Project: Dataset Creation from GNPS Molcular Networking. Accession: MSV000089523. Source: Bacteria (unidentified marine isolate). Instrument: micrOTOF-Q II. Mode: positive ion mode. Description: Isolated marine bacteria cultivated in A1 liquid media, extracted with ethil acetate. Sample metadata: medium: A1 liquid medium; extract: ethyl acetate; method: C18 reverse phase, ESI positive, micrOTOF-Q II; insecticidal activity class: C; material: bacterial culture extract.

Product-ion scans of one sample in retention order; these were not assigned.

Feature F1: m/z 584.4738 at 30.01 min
mass:
133.083; 327.195; 371.227; 372.230; 373.229; 584.471
int:
5; 3; 100; 18; 4; 17

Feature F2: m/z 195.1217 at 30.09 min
mass:
104.060; 105.075; 106.065; 107.041; 119.053
int:
100; 68; 38; 5; 47

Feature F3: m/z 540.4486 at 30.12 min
mass:
133.083; 270.027; 283.181; 292.059; 327.201; 328.207; 426.116; 523.414; 537.577; 538.583; 540.450
int:
5; 3; 5; 6; 100; 19; 6; 6; 5; 14; 9

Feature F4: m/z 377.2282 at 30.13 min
mass:
89.042; 91.048; 96.081; 103.066; 105.071; 119.103; 122.103; 142.073; 156.014; 156.132; 266.268; 270.000; 277.174; 279.176; 289.172; 299.226; 300.978; 303.169; 315.291; 317.136; 335.151; 338.272; 343.271; 343.386; 357.322; 375.205; 375.301; 377.231
int:
23; 16; 17; 25; 10; 19; 13; 12; 12; 100; 14; 20; 16; 16; 11; 46; 7; 7; 17; 18; 21; 14; 17; 17; 14; 28; 36; 44

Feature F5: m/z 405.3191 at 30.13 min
mass:
107.073; 111.007; 157.017; 167.132; 251.103; 263.243; 269.127; 270.031; 275.142; 281.234; 282.280; 288.078; 295.218; 302.234; 315.257; 349.289; 349.685; 362.275; 368.245; 369.150; 370.311; 371.138; 376.274; 377.278; 387.258; 403.244; 403.329; 405.317
int:
19; 19; 25; 20; 14; 20; 15; 100; 17; 20; 18; 15; 19; 13; 15; 17; 18; 13; 16; 16; 11; 17; 16; 23; 15; 15; 17; 42

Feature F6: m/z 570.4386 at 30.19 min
mass:
101.060; 105.068; 118.075; 135.119; 147.123; 261.182; 273.141; 284.332; 290.186; 327.237; 357.139; 358.139; 371.222; 373.228; 381.347; 425.359; 426.353; 434.221; 441.314; 542.294; 543.458; 550.542; 552.432; 553.438; 554.406; 567.627; 568.460; 568.593
int:
21; 14; 13; 16; 12; 11; 16; 14; 14; 14; 19; 23; 100; 11; 12; 13; 33; 13; 28; 12; 14; 16; 43; 62; 16; 42; 21; 28

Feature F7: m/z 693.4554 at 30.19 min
mass:
91.052; 117.088; 258.083; 263.199; 267.279; 270.027; 270.706; 283.138; 311.332; 316.123; 317.112; 319.225; 324.085; 335.180; 335.328; 337.237; 351.126; 355.268; 357.147; 387.323; 407.343; 423.303; 429.369; 449.337; 479.310; 691.309; 691.506; 693.450
int:
5; 4; 4; 5; 4; 7; 5; 4; 4; 9; 7; 4; 4; 9; 5; 4; 4; 4; 30; 4; 4; 4; 6; 4; 5; 36; 13; 100

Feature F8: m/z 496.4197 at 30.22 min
mass:
130.041; 283.174; 494.564
int:
8; 7; 100

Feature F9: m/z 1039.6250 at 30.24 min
mass:
120.078; 272.141; 318.141; 319.134; 336.144; 348.334; 354.181; 357.133; 389.217; 390.218; 417.213; 435.229; 447.201; 458.361; 463.341; 464.376; 465.204; 481.228; 518.275; 546.271; 554.305; 564.295; 565.292; 582.287; 583.294; 584.301; 728.525; 1039.619
int:
5; 5; 5; 5; 7; 4; 9; 16; 8; 5; 24; 5; 4; 4; 4; 4; 8; 5; 4; 4; 4; 11; 7; 100; 44; 14; 5; 55

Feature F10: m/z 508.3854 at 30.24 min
mass:
95.080; 98.103; 99.042; 145.050; 169.016; 270.313; 283.174; 284.324; 285.276; 297.232; 298.353; 301.148; 303.186; 304.174; 304.274; 325.203; 343.745; 373.114; 373.230; 374.115; 391.348; 392.320; 435.059; 490.414; 491.424; 493.337; 506.340; 506.560
int:
18; 17; 98; 31; 16; 43; 26; 68; 95; 32; 47; 29; 38; 28; 16; 16; 16; 53; 19; 23; 69; 20; 16; 18; 31; 19; 25; 100

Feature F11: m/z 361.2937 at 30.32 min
mass:
87.038; 93.067; 102.091; 105.030; 112.085; 119.078; 121.097; 126.097; 156.946; 244.734; 259.895; 260.120; 272.958; 273.211; 277.171; 317.159; 320.315; 321.653; 323.376; 327.324; 328.115; 329.154; 329.304; 335.205; 344.217; 344.359; 345.333; 359.142
int:
35; 27; 19; 100; 34; 33; 27; 28; 17; 8; 13; 15; 20; 18; 16; 18; 23; 10; 20; 15; 70; 21; 17; 30; 23; 27; 29; 37

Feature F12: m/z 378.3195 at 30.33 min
mass:
87.040; 91.066; 97.093; 107.070; 108.041; 117.055; 130.034; 133.084; 145.099; 156.146; 193.164; 255.223; 275.254; 276.260; 277.285; 282.311; 290.147; 290.248; 301.257; 319.275; 320.285; 330.150; 337.227; 360.261; 361.296; 364.921; 375.268; 376.339
int:
100; 11; 13; 45; 13; 10; 11; 10; 10; 7; 13; 8; 92; 8; 11; 8; 6; 8; 10; 50; 18; 6; 9; 8; 45; 8; 10; 11
